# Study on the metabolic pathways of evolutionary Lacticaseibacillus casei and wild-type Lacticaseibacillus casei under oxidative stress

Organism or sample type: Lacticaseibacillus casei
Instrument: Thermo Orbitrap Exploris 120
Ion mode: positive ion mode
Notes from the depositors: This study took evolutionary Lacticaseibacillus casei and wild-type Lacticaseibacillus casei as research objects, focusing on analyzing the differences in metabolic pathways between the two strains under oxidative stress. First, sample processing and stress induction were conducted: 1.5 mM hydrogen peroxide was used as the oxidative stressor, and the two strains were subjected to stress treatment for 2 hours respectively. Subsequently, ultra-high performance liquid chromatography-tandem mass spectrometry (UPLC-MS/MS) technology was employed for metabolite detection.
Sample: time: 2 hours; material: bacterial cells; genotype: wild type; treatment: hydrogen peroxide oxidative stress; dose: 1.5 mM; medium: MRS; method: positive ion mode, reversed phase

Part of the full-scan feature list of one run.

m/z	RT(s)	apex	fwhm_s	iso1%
495.2158	42	2.4e6	2	-
410.1826	42	2.3e6	3	-
238.6390	42	2.3e6	1	-
271.6501	42	2.2e6	2	-
418.1925	42	2.2e6	1	-
204.1341	42	2.2e6	2	-
359.1926	42	2.1e6	2	-
388.2307	42	2.1e6	1	-
387.1864	42	2.1e6	2	-
126.0550	42	2.0e6	2	-
152.0567	42	1.4e7	2	-
301.1506	42	1.4e7	2	16
214.6344	42	1.3e7	2	-
243.1579	42	1.2e7	2	23
574.2467	42	1.2e7	2	26
189.1234	42	1.1e7	2	-
388.1826	42	1.0e7	2	15
247.1289	42	9.9e6	2	-
430.1931	42	9.8e6	2	22
233.1132	42	9.4e6	2	-
249.1451	42	8.9e6	2	24
162.0761	42	8.6e6	2	-
159.1128	42	8.3e6	2	-
317.2185	42	7.8e6	2	-
203.1027	42	7.8e6	2	-
420.1724	42	6.7e6	2	26
414.1972	42	6.6e6	3	-
262.1396	42	6.4e6	2	-
328.1737	42	6.3e6	2	-
522.1863	42	6.2e6	2	-
236.1498	42	6.1e6	2	-
445.2043	42	6.0e6	2	-
313.1747	42	5.9e6	2	33
247.1402	42	5.9e6	2	-
406.2066	42	5.9e6	2	45
361.1718	42	5.8e6	2	-
641.3367	42	5.8e6	2	-
310.1766	42	5.7e6	2	-
148.0968	42	5.6e6	2	-
246.1450	42	5.5e6	3	-
501.2300	42	5.5e6	2	32
428.2617	42	5.4e6	2	-
471.2926	42	4.9e6	2	-
358.1714	42	4.9e6	2	-
275.1714	42	4.9e6	2	-
174.1126	42	4.6e6	2	-
345.2245	42	4.4e6	2	-
347.1559	42	4.4e6	2	-
263.6528	42	4.4e6	2	-
343.1727	42	4.4e6	2	-
558.2517	42	4.3e6	2	-
289.1513	42	4.0e6	2	-
315.6551	42	4.0e6	2	-
112.0869	42	3.8e6	2	-
345.1772	42	3.7e6	3	-
485.3084	42	3.6e6	2	-
767.4053	42	3.5e6	2	-
305.1343	42	3.5e6	2	-
491.7568	42	3.4e6	2	44
554.3049	42	3.4e6	2	-
389.2393	42	3.4e6	2	-
223.6340	42	3.3e6	2	-
451.7119	42	3.3e6	2	61
359.1715	42	3.2e6	2	-
434.7175	42	3.2e6	2	-
607.7734	42	2.9e6	2	83
299.1717	42	2.9e6	2	-
188.1211	42	2.9e6	2	-
201.6266	42	2.8e6	1	-
415.1922	42	2.8e6	1	-
376.1824	42	2.8e6	2	-
334.1610	42	2.8e6	2	-
181.1079	42	2.7e6	3	-
380.1665	42	2.7e6	2	-
559.2536	42	2.6e6	1	-
472.2030	42	2.5e6	2	-
186.0873	42	2.5e6	2	-
403.2300	42	2.5e6	2	-
180.1363	42	2.4e6	2	-
342.1767	42	2.4e6	2	-
682.3630	42	2.4e6	2	-
375.2357	42	2.3e6	2	-
516.2416	42	2.3e6	1	-
521.2208	42	2.3e6	2	-
335.1449	42	2.3e6	2	-
334.6776	42	2.3e6	2	-
402.2463	42	2.2e6	2	-
359.1560	42	2.2e6	2	-
347.1927	42	2.2e6	2	-
504.7287	42	2.2e6	1	-
202.6288	42	2.2e6	2	-
252.1447	42	2.2e6	3	-
209.1265	42	2.1e6	2	-
377.1667	42	2.1e6	2	-
243.1454	42	2.1e6	2	-
333.1775	42	2.1e6	3	-
302.1347	42	2.0e6	2	-
400.1951	42	2.0e6	1	-
236.1154	42	2.0e6	1	-
232.1403	42	2.0e6	3	-
